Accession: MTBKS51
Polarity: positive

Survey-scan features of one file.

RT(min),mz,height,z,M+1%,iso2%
15.80,415.303,5.6e1,-,-,-
15.80,353.283,4.8e1,-,-,-
15.80,672.524,4.7e1,-,-,-
15.80,711.598,4.4e1,-,-,-
15.80,631.594,3.9e1,-,-,-
15.81,530.461,1.0e2,-,-,-
15.81,544.475,8.9e1,-,-,-
15.81,559.488,8.0e1,-,-,-
15.81,394.346,6.0e1,-,-,-
15.81,527.534,4.8e1,-,-,-
15.81,539.424,4.2e1,-,-,-
15.81,584.616,3.7e1,-,-,-
15.81,341.282,3.5e1,-,-,-
15.82,606.597,1.1e2,-,-,-
15.82,410.356,1.1e2,-,-,-
15.82,584.493,9.3e1,-,-,-
15.82,579.565,8.5e1,-,-,-
15.82,610.621,7.9e1,-,-,-
15.82,503.428,7.7e1,-,-,-
15.82,490.429,7.5e1,-,-,-
15.82,408.355,6.2e1,-,-,-
15.82,377.304,5.7e1,-,-,-
15.82,514.429,4.8e1,-,-,-
15.82,241.888,3.4e1,-,-,-
15.83,556.464,1.2e2,-,-,-
15.83,401.287,1.1e2,-,-,-
15.83,656.564,8.8e1,-,-,-
15.83,659.537,7.5e1,-,-,-
15.83,554.458,6.0e1,-,-,-
15.83,703.554,5.5e1,-,-,-
15.83,610.180,3.3e1,-,-,-
15.83,282.276,3.2e1,-,-,-
15.84,571.478,9.9e1,-,-,-
15.84,397.212,9.1e1,-,-,-
15.84,616.574,8.9e1,1,50,-
15.84,557.456,8.8e1,-,-,-
15.84,692.640,8.1e1,-,-,-
15.84,464.415,8.0e1,-,-,-
15.84,561.505,7.5e1,-,-,-
15.84,477.416,7.2e1,-,-,-
15.84,380.325,7.2e1,-,-,-
15.84,407.338,6.1e1,-,-,-
15.84,627.552,4.8e1,-,-,-
15.84,760.580,3.9e1,-,-,-
15.84,625.650,3.9e1,-,-,-
15.84,716.701,3.4e1,-,-,-
15.85,396.333,1.0e2,-,-,-
15.85,568.573,9.2e1,1,50,-
15.85,435.368,8.5e1,-,-,-
15.85,517.435,8.5e1,-,-,-
15.85,585.496,6.9e1,-,-,-
15.85,670.595,6.7e1,-,-,-
15.85,502.421,6.0e1,-,-,-
15.85,501.412,5.6e1,-,-,-
15.85,365.286,5.3e1,-,-,-
15.85,528.551,4.4e1,-,-,-
15.85,730.550,4.1e1,-,-,-
15.85,658.634,4.1e1,-,-,-
15.85,413.375,3.8e1,-,-,-
15.85,354.198,3.7e1,-,-,-
15.86,618.592,1.2e2,-,-,-
15.86,492.446,9.2e1,-,-,-
15.86,449.379,7.3e1,-,-,-
15.86,421.350,7.2e1,-,-,-
15.86,676.673,6.8e1,-,-,-
15.86,455.427,5.3e1,-,-,-
15.86,790.599,5.2e1,-,-,-
15.86,409.925,4.4e1,-,-,-
15.86,673.539,4.3e1,-,-,-
15.86,686.194,4.0e1,-,-,-
15.86,606.592,1.2e2,-,-,-
15.86,512.416,1.1e2,-,-,-
15.86,551.533,1.0e2,-,-,-
15.86,702.536,1.0e2,1,54,-
15.86,423.352,1.0e2,-,-,-
15.86,542.442,9.9e1,-,-,-
15.86,622.623,9.6e1,1,53,-
15.86,410.925,9.4e1,-,-,-
15.86,463.393,7.6e1,-,-,-
15.86,664.668,7.0e1,-,-,-
15.86,409.350,6.4e1,-,-,-
15.86,617.472,5.0e1,-,-,-
15.86,393.221,4.9e1,-,-,-
15.86,654.565,4.5e1,-,-,-
15.86,511.394,4.1e1,-,-,-
15.86,631.603,4.0e1,-,-,-
15.86,677.660,3.2e1,-,-,-
15.87,537.510,1.1e2,-,-,-
15.87,521.478,1.0e2,-,-,-
15.87,577.549,9.7e1,-,-,-
15.87,478.432,9.0e1,-,-,-
15.87,363.272,8.5e1,-,-,-
15.87,436.376,8.4e1,-,-,-
15.87,525.521,7.6e1,-,-,-
15.87,422.363,7.5e1,-,-,-
15.87,397.342,7.0e1,-,-,-
15.87,338.340,6.4e1,-,-,-
15.87,744.587,4.9e1,-,-,-
15.87,688.527,3.7e1,-,-,-
15.87,610.195,3.3e1,-,-,-
15.87,245.880,3.2e1,-,-,-
15.88,182.969,1.2e2,-,-,-
15.88,518.469,1.0e2,-,-,-
15.88,519.461,9.8e1,-,-,-
15.88,377.298,7.0e1,-,-,-
15.88,447.367,7.0e1,-,-,-
15.88,501.403,6.9e1,-,-,-
15.88,411.353,6.9e1,-,-,-
15.88,476.414,6.8e1,-,-,-
15.88,593.568,6.8e1,-,-,-
15.88,284.914,6.2e1,-,-,-
15.88,467.435,5.9e1,-,-,-
15.88,426.395,5.2e1,-,-,-
15.88,595.599,5.1e1,-,-,-
15.88,533.370,4.6e1,-,-,-
15.88,100.012,3.6e1,-,-,-
15.88,653.546,3.6e1,-,-,-
15.88,500.522,3.4e1,-,-,-
15.89,533.477,9.8e1,-,-,-
15.89,493.449,8.9e1,-,-,-
15.89,450.392,7.5e1,-,-,-
15.89,353.288,5.1e1,-,-,-
15.89,420.348,4.3e1,-,-,-
15.89,707.497,4.3e1,-,-,-
15.89,716.548,3.6e1,-,-,-
15.90,634.623,1.1e2,-,-,-
15.90,598.526,8.8e1,-,-,-
15.90,650.653,8.5e1,-,-,-
15.90,516.437,7.3e1,-,-,-
15.90,513.412,7.3e1,-,-,-
15.90,659.520,6.8e1,-,-,-
15.90,555.555,6.5e1,-,-,-
15.90,291.253,5.5e1,-,-,-
15.90,419.327,5.3e1,-,-,-
15.90,688.660,4.9e1,-,-,-
15.90,575.417,4.6e1,-,-,-
15.90,611.623,4.4e1,-,-,-
15.90,686.532,4.4e1,-,-,-
15.90,672.650,4.0e1,-,-,-
15.90,430.329,3.5e1,-,-,-
15.91,480.438,1.1e2,-,-,-
15.91,512.511,8.9e1,-,-,-
15.91,642.575,7.8e1,-,-,-
15.91,408.361,7.7e1,-,-,-
15.91,700.556,6.6e1,-,-,-
15.91,488.411,5.6e1,-,-,-
15.91,747.576,4.9e1,-,-,-
15.91,393.315,3.8e1,-,-,-
15.91,546.495,1.2e2,-,-,-
15.91,602.563,1.1e2,-,-,-
15.91,441.356,1.1e2,-,-,-
15.91,487.378,9.0e1,-,-,-
15.91,616.472,8.0e1,-,-,-
15.91,582.598,7.7e1,-,-,-
15.91,446.350,5.4e1,-,-,-
15.91,678.693,4.9e1,-,-,-
15.91,583.578,3.6e1,-,-,-
15.91,795.545,3.2e1,-,-,-
15.92,648.636,9.4e1,-,-,-
15.92,543.444,8.7e1,-,-,-
15.92,453.407,7.9e1,-,-,-
15.92,547.501,7.7e1,-,-,-
15.92,628.580,6.2e1,-,-,-
15.92,470.460,5.9e1,-,-,-
15.92,141.985,5.6e1,-,-,-
15.92,730.567,4.9e1,-,-,-
15.92,661.640,4.4e1,-,-,-
15.93,494.462,1.2e2,-,-,-
15.93,591.555,9.3e1,-,-,-
15.93,507.463,8.8e1,-,-,-
15.93,575.528,8.1e1,-,-,-
15.93,582.586,7.9e1,-,-,-
15.93,490.425,7.5e1,-,-,-
15.93,613.506,7.1e1,-,-,-
15.93,662.652,7.1e1,-,-,-
15.93,715.204,3.2e1,-,-,-
15.94,535.496,1.2e2,-,-,-
15.94,485.387,1.0e2,-,-,-
15.94,557.465,9.3e1,-,-,-
15.94,495.463,8.9e1,-,-,-
15.94,379.299,8.6e1,-,-,-
15.94,481.442,8.5e1,-,-,-
15.94,527.432,8.4e1,-,-,-
15.94,394.343,6.3e1,-,-,-
15.95,586.504,1.2e2,-,-,-
15.95,618.588,1.1e2,-,-,-
15.95,551.526,1.0e2,-,-,-
15.95,525.511,1.0e2,-,-,-
15.95,539.528,9.0e1,-,-,-
15.95,659.536,8.6e1,-,-,-
15.95,463.388,8.1e1,-,-,-
15.95,479.433,7.6e1,-,-,-
15.95,502.428,6.4e1,-,-,-
15.95,698.607,5.8e1,-,-,-
15.95,354.293,5.6e1,-,-,-
15.95,703.546,5.2e1,-,-,-
15.95,660.514,4.9e1,-,-,-
15.95,663.456,4.8e1,-,-,-
15.95,351.268,3.8e1,-,-,-
15.95,611.635,3.8e1,-,-,-
15.95,494.806,3.3e1,-,-,-
15.96,546.503,1.2e2,-,-,-
15.96,482.472,8.6e1,-,-,-
15.96,642.582,7.6e1,-,-,-
15.96,478.435,7.3e1,-,-,-
15.96,516.433,6.9e1,-,-,-
15.96,581.578,6.9e1,-,-,-
15.96,421.351,6.5e1,-,-,-
15.96,471.365,5.8e1,-,-,-
15.96,456.443,5.1e1,-,-,-
15.96,434.366,4.8e1,-,-,-
15.96,611.523,4.4e1,-,-,-
15.96,102.092,3.4e1,-,-,-
15.97,634.621,1.1e2,-,-,-
15.97,558.501,9.6e1,-,-,-
15.97,492.452,8.9e1,-,-,-
15.97,464.409,7.5e1,-,-,-
15.97,605.586,6.7e1,-,-,-
15.97,701.563,5.8e1,-,-,-
15.97,609.605,5.7e1,-,-,-
15.97,448.384,5.6e1,-,-,-
15.97,397.348,5.2e1,-,-,-
15.97,415.296,5.1e1,-,-,-
15.97,499.506,4.2e1,-,-,-
15.97,542.562,3.8e1,-,-,-
15.97,322.294,3.7e1,-,-,-
15.97,482.408,1.2e2,-,-,-
15.97,498.401,1.2e2,-,-,-
15.97,182.972,1.1e2,-,-,-
15.97,568.572,1.1e2,-,-,-
15.97,493.443,1.0e2,-,-,-
15.97,437.379,8.6e1,-,-,-
15.97,599.508,8.1e1,-,-,-
15.97,461.379,8.1e1,-,-,-
15.97,446.346,6.1e1,-,-,-
15.97,671.576,5.3e1,-,-,-
15.97,444.345,4.8e1,-,-,-
15.98,445.329,1.2e2,-,-,-
15.98,584.483,9.7e1,-,-,-
15.98,619.590,7.7e1,-,-,-
15.98,700.575,7.6e1,-,-,-
15.98,475.398,7.5e1,-,-,-
15.98,610.617,6.7e1,-,-,-
15.98,631.595,4.4e1,-,-,-
15.99,542.442,1.2e2,-,-,-
15.99,149.025,6.0e1,-,-,-
15.99,635.633,5.8e1,-,-,-
15.99,457.338,5.2e1,-,-,-
15.99,412.385,4.4e1,-,-,-
15.99,688.672,4.3e1,-,-,-
15.99,408.925,4.2e1,-,-,-
15.99,623.499,4.1e1,-,-,-
15.99,688.521,4.0e1,-,-,-
15.99,444.336,3.3e1,-,-,-
16.00,537.514,1.0e2,-,-,-
16.00,539.537,8.4e1,-,-,-
16.00,499.399,7.4e1,-,-,-
16.00,365.285,5.3e1,-,-,-
16.00,660.500,4.9e1,-,-,-
16.01,438.387,1.2e2,-,-,-
16.01,549.507,1.1e2,-,-,-
16.01,545.465,8.8e1,-,-,-
16.01,518.457,8.7e1,-,-,-
16.01,660.634,7.8e1,-,-,-
16.01,511.497,7.6e1,-,-,-
16.01,633.606,6.8e1,-,-,-
16.01,501.410,6.6e1,-,-,-
16.01,682.614,4.5e1,-,-,-
16.02,551.532,1.1e2,-,-,-
16.02,615.512,1.0e2,-,-,-
16.02,377.299,6.9e1,-,-,-
16.02,415.308,6.1e1,-,-,-
16.02,470.467,5.8e1,-,-,-
16.02,353.294,4.7e1,-,-,-
16.02,352.306,4.5e1,-,-,-
16.02,142.989,3.7e1,-,-,-
16.02,602.556,1.2e2,1,54,-
16.02,477.408,9.6e1,-,-,-
16.02,473.364,8.0e1,-,-,-
16.02,605.564,7.9e1,-,-,-
16.02,435.361,7.8e1,-,-,-
16.02,479.424,7.7e1,-,-,-
16.02,467.428,6.9e1,-,-,-
16.02,627.544,4.5e1,-,-,-
16.02,113.016,4.1e1,-,-,-
16.03,478.433,9.5e1,-,-,-
16.03,559.479,8.6e1,-,-,-
16.03,380.330,8.3e1,-,-,-
16.03,585.495,8.0e1,-,-,-
16.03,530.461,7.3e1,-,-,-
16.03,433.345,5.8e1,-,-,-
16.03,284.912,4.5e1,-,-,-
16.03,601.560,4.0e1,-,-,-
16.03,431.334,3.9e1,-,-,-
16.03,282.279,3.2e1,-,-,-
16.04,357.260,1.0e2,-,-,-
16.04,539.529,9.2e1,-,-,-
16.04,567.561,9.1e1,-,-,-
16.04,530.453,8.9e1,-,-,-
16.04,543.450,7.9e1,-,-,-
16.04,355.290,4.6e1,-,-,-
16.04,513.525,4.2e1,-,-,-
16.04,375.264,3.3e1,-,-,-
16.05,503.422,8.8e1,-,-,-
16.05,619.466,7.5e1,-,-,-
16.05,662.660,7.5e1,-,-,-
16.05,393.311,4.8e1,-,-,-
16.05,322.298,4.0e1,-,-,-
16.05,610.184,3.3e1,-,-,-
16.06,594.592,1.2e2,-,-,-
16.06,366.319,1.1e2,-,-,-
16.06,568.580,1.1e2,-,-,-
16.06,415.302,5.4e1,-,-,-
16.06,471.363,5.2e1,-,-,-
16.06,577.392,4.9e1,-,-,-
16.06,419.327,4.6e1,-,-,-
16.06,678.255,3.4e1,-,-,-
16.06,603.471,3.4e1,-,-,-
16.07,506.461,1.1e2,-,-,-
16.07,504.447,9.7e1,-,-,-
16.07,584.511,9.4e1,-,-,-
16.07,654.608,6.5e1,-,-,-
16.07,659.520,6.0e1,-,-,-
16.07,363.266,5.6e1,-,-,-
16.07,672.534,5.0e1,-,-,-
16.07,547.400,4.6e1,-,-,-
16.07,395.218,3.6e1,-,-,-
16.08,581.564,9.5e1,-,-,-
16.08,488.411,6.7e1,-,-,-
16.08,511.404,6.2e1,-,-,-
16.08,655.548,4.4e1,-,-,-
16.08,635.423,3.6e1,-,-,-
16.08,681.448,8.5e1,-,-,-
16.08,475.389,8.2e1,-,-,-
16.08,636.633,8.1e1,-,-,-
16.08,544.474,7.6e1,-,-,-
16.08,393.318,5.1e1,-,-,-
16.08,368.308,4.6e1,-,-,-
16.08,561.421,4.6e1,-,-,-
16.08,760.587,4.2e1,-,-,-
16.08,624.549,4.2e1,-,-,-
16.08,704.707,3.5e1,-,-,-
16.09,622.621,1.1e2,-,-,-
16.09,496.482,1.1e2,-,-,-
16.09,426.394,1.0e2,-,-,-
16.09,466.425,1.0e2,-,-,-
16.09,601.519,9.9e1,-,-,-
16.09,579.555,9.5e1,-,-,-
16.09,561.517,7.9e1,-,-,-
16.09,492.454,7.0e1,-,-,-
16.09,621.602,6.3e1,-,-,-
16.09,527.539,5.6e1,-,-,-
16.09,704.530,4.2e1,-,-,-
16.09,688.684,4.0e1,-,-,-
16.09,686.200,3.4e1,-,-,-
16.09,536.170,3.3e1,-,-,-
16.10,577.538,1.1e2,-,-,-
16.10,612.523,9.8e1,-,-,-
16.10,648.637,8.2e1,-,-,-
16.10,473.372,7.8e1,-,-,-
16.10,377.296,7.4e1,-,-,-
16.10,625.534,5.0e1,-,-,-
16.10,351.268,3.8e1,-,-,-
16.11,616.481,1.1e2,-,-,-
16.11,630.588,9.2e1,-,-,-
16.11,464.413,7.9e1,-,-,-
16.11,527.427,7.6e1,-,-,-
16.11,186.983,6.3e1,-,-,-
16.11,409.352,6.2e1,-,-,-
16.11,486.390,5.8e1,-,-,-
16.11,412.376,4.2e1,-,-,-
16.11,661.504,3.8e1,-,-,-
16.12,542.433,1.1e2,-,-,-
16.12,602.554,1.0e2,-,-,-
16.12,487.381,1.0e2,-,-,-
16.12,519.453,9.3e1,-,-,-
16.12,443.336,9.1e1,-,-,-
16.12,505.448,9.0e1,-,-,-
16.12,568.472,7.2e1,-,-,-
16.12,439.388,7.0e1,-,-,-
16.12,481.445,6.8e1,-,-,-
16.12,433.353,6.8e1,-,-,-
16.12,484.483,6.0e1,-,-,-
16.12,467.345,3.9e1,-,-,-
16.12,381.324,3.7e1,-,-,-
16.12,513.520,3.7e1,-,-,-
16.12,597.616,3.6e1,-,-,-
16.12,665.660,3.6e1,-,-,-
16.13,646.614,8.5e1,-,-,-
16.13,650.661,7.0e1,-,-,-
16.13,476.407,6.7e1,-,-,-
16.13,385.285,5.2e1,-,-,-
16.13,668.600,5.0e1,-,-,-
16.13,499.513,3.5e1,-,-,-
16.13,498.397,1.1e2,-,-,-
16.13,450.393,9.3e1,-,-,-
16.13,670.591,8.0e1,-,-,-
16.13,411.357,7.6e1,-,-,-
16.13,512.524,6.8e1,-,-,-
16.13,541.444,6.3e1,-,-,-
